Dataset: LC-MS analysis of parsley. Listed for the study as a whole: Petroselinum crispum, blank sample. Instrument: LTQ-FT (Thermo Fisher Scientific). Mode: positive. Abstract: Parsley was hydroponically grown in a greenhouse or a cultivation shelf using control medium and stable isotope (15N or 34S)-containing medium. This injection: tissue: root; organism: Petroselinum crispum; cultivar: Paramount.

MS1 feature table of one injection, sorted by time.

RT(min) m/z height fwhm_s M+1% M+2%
100.31 556.4001 6.5e4 12 33 -
100.34 789.8206 4.0e4 17 - -
100.34 339.1589 3.6e4 8 - -
100.37 552.8925 5.7e4 15 - -
100.40 971.5092 7.4e4 10 68 -
100.40 952.5855 6.4e4 11 - -
100.44 407.2581 7.8e4 11 - -
100.44 691.0970 6.5e4 17 - -
100.44 502.3530 5.3e4 11 33 -
100.44 488.3375 4.1e4 11 39 -
100.44 516.3686 4.1e4 11 49 -
100.44 262.2165 3.6e4 13 - -
100.44 327.2713 3.2e4 17 - -
100.46 509.2666 4.2e4 11 - -
100.46 834.6152 3.2e4 30 47 -
100.52 614.2773 6.5e4 17 - -
100.52 552.8569 5.5e4 21 - -
100.52 409.2487 3.7e4 11 - -
100.52 789.7850 3.4e4 25 - -
100.52 502.5951 3.1e4 17 - -
100.56 614.2882 7.6e4 21 - -
100.56 691.0695 6.3e4 19 - -
100.56 502.6027 4.7e4 21 - -
100.56 394.9040 3.6e4 17 - -
100.59 434.2452 5.9e4 17 37 -
100.62 614.3221 4.2e4 10 - -
100.62 538.3892 2.8e4 14 56 -
100.69 552.8479 3.2e4 13 - -
100.72 635.4134 3.9e4 18 35 -
100.72 614.4842 3.5e4 24 - -
100.72 394.9076 3.1e4 5 - -
100.75 467.2792 3.8e4 14 - -
100.75 327.2713 3.1e4 27 - -
100.78 614.3079 8.7e4 33 - -
100.78 552.8764 7.7e4 24 - -
100.78 691.0907 7.4e4 10 - -
100.78 502.6168 5.0e4 18 - -
100.78 598.5017 4.7e4 12 48 -
100.78 789.8144 4.2e4 10 - -
100.78 427.3782 3.3e4 38 33 -
100.80 431.2556 9.4e4 10 21 -
100.80 286.2165 7.8e4 12 - -
100.80 454.3317 6.2e4 12 47 -
100.80 612.1817 3.2e4 12 - -
100.80 394.9217 3.1e4 16 - -
100.80 921.4492 3.0e4 14 - -
100.83 440.3159 1.2e5 12 35 -
100.83 479.3268 6.9e4 10 27 -
100.83 834.5668 5.5e4 9 63 -
100.83 1382.1213 4.2e4 23 - -
100.83 498.3220 3.3e4 23 40 -
100.83 855.4975 3.2e4 7 - -
100.83 425.2857 3.0e4 38 - -
100.86 892.5732 1.1e5 9 52 18
100.86 913.5036 4.6e4 9 76 -
100.86 489.2610 3.7e4 7 35 -
100.86 839.5232 3.2e4 7 47 -
100.89 971.5086 5.3e4 11 66 -
100.89 498.3213 3.6e4 14 36 -
100.89 394.9010 3.2e4 11 - -
100.92 537.3325 1.0e5 16 41 -
100.92 591.3873 5.0e4 51 40 -
100.92 570.4578 4.9e4 31 47 -
100.92 207.1016 4.8e4 15 - -
100.92 789.8042 4.7e4 27 - -
100.92 1343.8783 2.9e4 57 - -
100.95 391.2566 7.5e4 7 31 -
100.95 691.0712 6.9e4 9 - -
100.95 552.8604 6.8e4 9 - -
100.95 789.7909 4.1e4 7 - -
100.95 502.6022 3.9e4 15 - -
100.95 394.9050 3.6e4 7 - -
100.95 449.3163 3.1e4 17 - -
100.95 502.5958 3.0e4 11 - -
100.98 614.2994 9.0e4 17 - -
100.98 552.8703 8.3e4 29 - -
100.98 691.0828 7.8e4 25 - -
100.98 363.2318 7.3e4 13 24 -
100.98 502.6112 5.2e4 20 - -
100.98 1105.7156 3.1e4 25 - -
100.98 921.4342 3.0e4 27 - -
101.01 492.3474 9.0e4 17 30 -
101.01 464.3523 8.6e4 20 40 -
101.01 491.3271 8.3e4 13 21 -
101.01 391.2569 7.8e4 9 30 -
101.01 394.9111 3.9e4 31 - -
101.01 394.9075 3.7e4 6 - -
101.04 552.8822 6.2e4 11 - -
101.04 425.2905 2.9e4 39 - -
101.10 526.4316 7.0e4 21 32 -
101.10 547.3609 6.5e4 19 23 -
101.14 552.8630 5.4e4 11 - -
101.14 431.2557 4.5e4 15 34 -
101.14 539.3917 2.9e4 6 - -
101.14 582.3428 2.8e4 10 - -
101.17 447.2296 1.1e5 12 - -
101.17 440.3159 6.0e4 12 29 -
101.17 614.3381 4.6e4 25 - -
101.17 469.1646 4.1e4 8 - -
101.17 479.3271 3.2e4 13 - -
101.17 454.3317 3.1e4 12 - -
101.20 485.3417 4.3e4 17 - -
101.23 538.3893 1.2e5 18 44 -
101.23 503.3521 1.1e5 15 36 -
101.23 614.3140 8.4e4 36 - -
101.23 552.8879 7.5e4 18 - -
101.23 691.1082 7.2e4 36 - -
101.23 592.5485 6.7e4 13 34 -
101.23 789.8343 4.8e4 34 - -
101.23 394.9232 4.1e4 8 - -
101.23 437.2688 3.2e4 13 30 -
101.23 425.3024 3.1e4 34 - -
101.26 614.3232 8.7e4 10 - -
101.26 552.8948 7.9e4 12 - -
101.26 502.6277 4.9e4 25 - -
101.26 482.4053 4.8e4 18 - -
101.26 394.9275 4.2e4 9 - -
101.26 921.4687 3.0e4 36 - -
101.26 306.2428 2.9e4 15 - -
101.33 614.3282 7.5e4 8 - -
101.33 691.1168 6.2e4 22 - -
101.33 1105.7512 2.9e4 30 - -
101.36 552.8724 5.2e4 10 - -
101.36 635.4421 3.3e4 12 48 -
101.43 552.8569 5.7e4 10 - -
101.46 639.5569 6.6e4 95 - -
101.46 640.5697 4.1e4 26 - -
101.46 447.2532 3.3e4 17 - -
101.46 375.2684 3.1e4 12 - -
101.49 1287.1738 6.8e4 114 - -
101.49 401.2588 6.7e4 10 - -
101.49 713.5445 5.9e4 12 46 -
101.49 951.8429 4.7e4 30 64 -
101.49 406.2742 2.9e4 10 - -
101.56 691.0875 5.5e4 9 - -
101.59 336.3261 9.5e4 16 19 -
101.59 604.4196 6.5e4 36 28 -
101.59 552.9028 4.0e4 12 - -
101.59 535.3423 3.5e4 14 41 -
101.59 641.5727 3.0e4 32 - -
101.59 502.6395 2.9e4 12 - -
101.64 614.3213 6.9e4 18 - -
101.67 502.6309 3.7e4 22 - -
101.67 786.4802 3.3e4 34 48 -
101.73 346.2199 5.6e4 12 - -
101.73 658.5049 5.6e4 12 40 -
101.73 614.3045 4.1e4 14 - -
101.76 389.2476 6.9e4 12 26 -
101.79 552.8507 5.0e4 10 - -
101.79 424.2849 3.4e4 12 - -
101.83 762.3495 6.4e4 12 46 -
101.86 552.8657 4.4e4 14 - -
101.86 487.3609 4.4e4 28 - -
101.86 783.2794 3.6e4 10 - -
101.86 394.8994 3.0e4 8 - -
101.86 502.5978 3.0e4 14 - -
101.89 503.3347 4.2e4 30 - -
101.93 552.8837 6.2e4 46 - -
101.93 691.1020 5.8e4 20 - -
101.96 503.3523 5.3e4 8 34 -
101.99 456.3111 3.2e4 10 33 -
102.03 407.2581 5.3e4 12 - -
102.06 643.5882 7.8e4 118 - -
102.06 614.3171 6.3e4 22 - -
102.06 502.6288 3.7e4 18 - -
102.06 443.3344 3.2e4 28 - -
102.09 552.8717 6.8e4 28 - -
102.09 1286.1713 5.8e4 112 - -
102.09 502.6123 4.5e4 28 - -
102.09 789.8043 3.7e4 32 - -
102.09 394.9117 3.7e4 20 - -
102.09 1288.1757 3.3e4 116 - -
102.13 614.2976 7.4e4 36 - -
102.13 691.0819 6.2e4 38 - -
102.16 1382.1482 3.0e4 31 - -
102.27 762.4153 3.3e4 10 51 -
102.30 614.2774 7.9e4 19 - -
102.30 394.8959 3.9e4 10 - -
102.34 614.2879 6.3e4 17 - -
102.34 552.8622 6.3e4 14 - -
102.34 691.0693 5.4e4 18 - -
102.34 1382.0911 2.9e4 14 - -
102.37 502.5990 3.5e4 18 - -
102.37 789.7891 3.3e4 18 - -
102.47 644.5918 3.2e4 120 - -
102.50 614.2938 5.6e4 10 - -
102.50 552.8661 5.3e4 14 - -
102.50 502.6057 4.0e4 51 - -
102.50 389.2474 3.9e4 16 37 -
102.53 603.4162 1.2e5 16 - -
102.60 614.3079 7.3e4 30 - -
102.60 409.2738 6.0e4 30 - -
102.64 352.3212 5.6e4 20 - -
102.64 538.3895 4.1e4 14 26 -
102.64 394.9169 3.5e4 51 - -
102.67 552.8745 6.2e4 20 - -
102.67 691.0926 6.2e4 30 - -
102.70 614.3010 6.8e4 20 - -
102.70 664.6067 6.4e4 16 41 -
102.70 502.6137 4.2e4 26 - -
102.74 614.2713 7.9e4 8 - -
102.74 691.0521 6.6e4 10 - -
102.74 425.2682 3.3e4 24 - -
102.74 456.3109 3.1e4 12 29 -
102.77 491.3160 8.9e4 12 41 -
102.77 513.2979 6.5e4 12 27 -
102.77 470.3269 4.5e4 14 38 -
102.77 473.3053 3.9e4 10 - -
102.77 789.7906 3.1e4 12 - -
102.80 407.2582 4.1e4 16 34 -
102.84 482.3268 4.0e4 12 - -
102.87 762.4153 8.5e4 12 47 -
102.87 473.2663 3.1e4 12 30 -
102.97 552.8992 4.4e4 12 - -
103.04 614.3151 7.8e4 25 - -
103.04 552.8822 6.8e4 22 - -
103.04 502.6209 4.6e4 48 - -
103.08 552.8901 6.5e4 27 - -
103.08 691.1008 6.4e4 27 - -
103.08 502.6284 4.0e4 27 - -
103.08 1105.7281 2.9e4 46 - -
103.14 559.3188 4.1e4 11 - -
103.19 461.2454 1.1e5 11 23 -
103.19 614.3286 8.3e4 26 - -
103.19 493.3427 7.5e4 11 37 -
103.19 391.2632 7.2e4 11 23 -
103.19 440.3161 6.1e4 9 - -
103.19 585.4057 4.8e4 13 36 -
103.19 496.3788 4.1e4 13 37 -
103.19 867.5555 3.4e4 9 - -
103.19 394.9295 3.4e4 22 - -
103.22 507.3582 2.9e4 9 - -
103.26 679.4327 8.1e4 18 43 -
103.26 439.2845 3.6e4 11 39 -
103.26 737.5548 3.5e4 13 43 -
103.26 362.2480 3.0e4 11 - -
103.29 425.2688 1.1e5 14 27 -
103.32 407.2582 6.9e4 13 19 -
103.32 501.3766 4.8e4 21 28 -
103.32 517.3506 4.3e4 19 - -
103.32 445.2140 2.9e4 9 - -
103.35 580.4004 8.8e4 21 40 -
103.35 477.2615 8.2e4 9 30 -
103.35 486.3219 7.8e4 17 39 -
103.35 493.2354 6.5e4 13 28 -
103.35 438.3004 6.0e4 13 31 -
103.35 500.3375 5.4e4 13 36 -
103.35 502.6410 4.0e4 33 - -
103.35 394.9325 3.1e4 44 - -
103.35 1382.1888 3.1e4 13 - -
103.35 577.4103 2.9e4 15 - -
103.38 520.3637 5.5e4 11 - -
103.38 541.2931 3.7e4 7 - -
103.41 601.3298 3.8e4 19 - -
103.41 1382.1532 2.9e4 15 - -
103.44 594.4156 3.5e4 21 57 -
103.47 457.3502 7.1e4 27 20 -
103.47 625.2666 3.7e4 11 - -
103.54 484.3425 5.9e4 12 - -
103.54 421.2738 5.3e4 14 42 -
103.54 498.3580 3.6e4 12 - -
103.57 614.3413 6.1e4 10 - -
103.57 691.1316 5.9e4 14 - -
103.57 552.9087 5.8e4 8 - -
103.57 789.8578 3.5e4 19 - -
103.57 502.6460 3.4e4 10 - -
103.64 454.2955 3.4e4 12 - -
103.67 614.3206 7.3e4 31 - -
103.67 552.8898 6.1e4 42 - -
103.67 502.6344 4.5e4 50 - -
103.67 1382.1565 3.2e4 20 - -
103.67 614.3088 3.1e4 8 - -
103.67 609.2716 3.0e4 12 46 -
103.67 921.4758 2.9e4 16 - -
103.70 691.1153 6.7e4 20 - -
103.70 477.2613 5.6e4 14 - -
103.70 493.2353 4.5e4 14 27 -
103.70 205.1952 3.3e4 22 - -
103.77 614.3501 2.9e4 14 - -
103.87 614.3012 6.0e4 13 - -
103.87 647.4059 4.1e4 19 43 29
103.90 691.0850 5.1e4 10 - -
103.90 457.3500 4.5e4 13 - -
103.90 615.4051 3.2e4 13 40 -
103.90 789.8074 3.2e4 8 - -
103.93 691.0703 5.5e4 15 - -
103.93 552.8589 4.3e4 15 - -
103.99 459.3260 7.5e4 13 37 -
104.02 614.3078 9.3e4 20 - -
104.02 552.8749 8.5e4 59 - -
104.02 891.5923 4.4e4 9 57 -
104.02 375.2622 3.1e4 9 - -
104.02 415.2536 2.8e4 9 41 -
104.05 502.6162 5.0e4 22 - -
104.05 394.9148 4.0e4 22 - -
104.05 1105.7229 3.3e4 31 - -
104.08 463.3321 9.4e4 12 30 -
104.08 438.3367 8.0e4 12 33 -
104.08 767.5410 7.4e4 11 51 -
104.08 691.0736 7.3e4 16 - -
104.11 919.5865 1.2e5 11 55 22
104.11 914.6318 7.2e4 9 58 -
104.11 536.3736 4.6e4 16 43 -
104.11 1382.1341 4.4e4 25 - -
104.14 552.8816 7.2e4 22 - -
104.14 789.8197 5.0e4 28 - -
104.14 543.2874 4.6e4 15 55 -
104.14 487.3205 3.6e4 11 42 -
104.17 949.5967 8.5e4 13 64 27
104.17 589.4101 8.3e4 18 31 -
104.17 846.6047 7.1e4 13 76 17
104.17 609.2714 5.5e4 14 - -
104.23 614.2923 9.2e4 15 - -
104.23 391.2632 9.0e4 15 30 -
104.23 552.8650 8.3e4 9 - -
104.23 691.0807 7.8e4 17 - -
104.23 862.5992 6.2e4 11 66 -
104.23 502.6074 5.1e4 29 - -
104.23 876.6157 5.0e4 11 56 -
104.23 481.3426 4.7e4 18 47 -
104.23 394.9085 4.4e4 9 - -
104.23 457.3502 4.3e4 22 - -
104.23 524.3738 3.9e4 16 - -
104.23 523.3535 3.3e4 13 25 -
104.23 395.2946 3.3e4 9 - -
104.23 368.5848 2.9e4 41 - -
104.26 445.2633 5.1e4 15 25 -
104.29 691.0925 7.9e4 37 - -
104.29 502.6178 4.7e4 15 - -
104.29 496.3788 4.1e4 16 45 -
104.32 789.8135 3.9e4 17 - -
104.35 552.8878 4.5e4 8 - -
104.35 328.2634 3.0e4 9 - -
104.38 256.2636 3.7e4 15 - -
104.42 568.5488 1.1e5 17 34 -
104.45 614.2859 8.1e4 10 - -
104.45 552.8592 7.5e4 10 - -
104.45 561.3791 6.9e4 12 32 -
104.45 599.4098 5.0e4 20 - -
104.45 502.6010 4.9e4 14 - -
104.45 600.4188 4.4e4 18 48 -
104.45 789.7916 3.7e4 12 - -
104.45 394.9019 3.6e4 10 - -
104.45 601.3718 3.1e4 10 - -
104.45 998.2912 3.0e4 52 - -
104.65 614.3164 4.1e4 10 - -
104.65 552.8856 3.9e4 10 - -
104.69 871.1821 6.3e4 24 78 58
104.69 691.0848 5.5e4 24 - -
104.69 502.6131 3.5e4 24 - -
104.72 614.2991 6.6e4 18 - -
104.72 789.8057 3.2e4 22 - -
104.75 864.2683 6.3e4 28 81 61
104.78 409.2739 4.3e4 18 34 -
104.78 502.6327 3.3e4 12 - -
104.81 394.9248 2.9e4 18 - -
104.85 614.3229 6.5e4 18 - -
104.85 552.8919 5.3e4 18 - -
104.85 691.1126 5.1e4 8 - -
104.85 552.9007 3.1e4 14 - -
104.89 282.2792 6.8e4 14 18 -
104.89 667.6075 3.2e4 24 - -
104.92 614.3106 6.2e4 18 - -
104.92 691.0969 5.0e4 16 - -
104.92 394.9185 2.9e4 29 - -
104.92 789.8204 2.8e4 16 - -
104.99 502.6277 3.8e4 20 - -
105.10 371.1012 3.0e4 10 - -
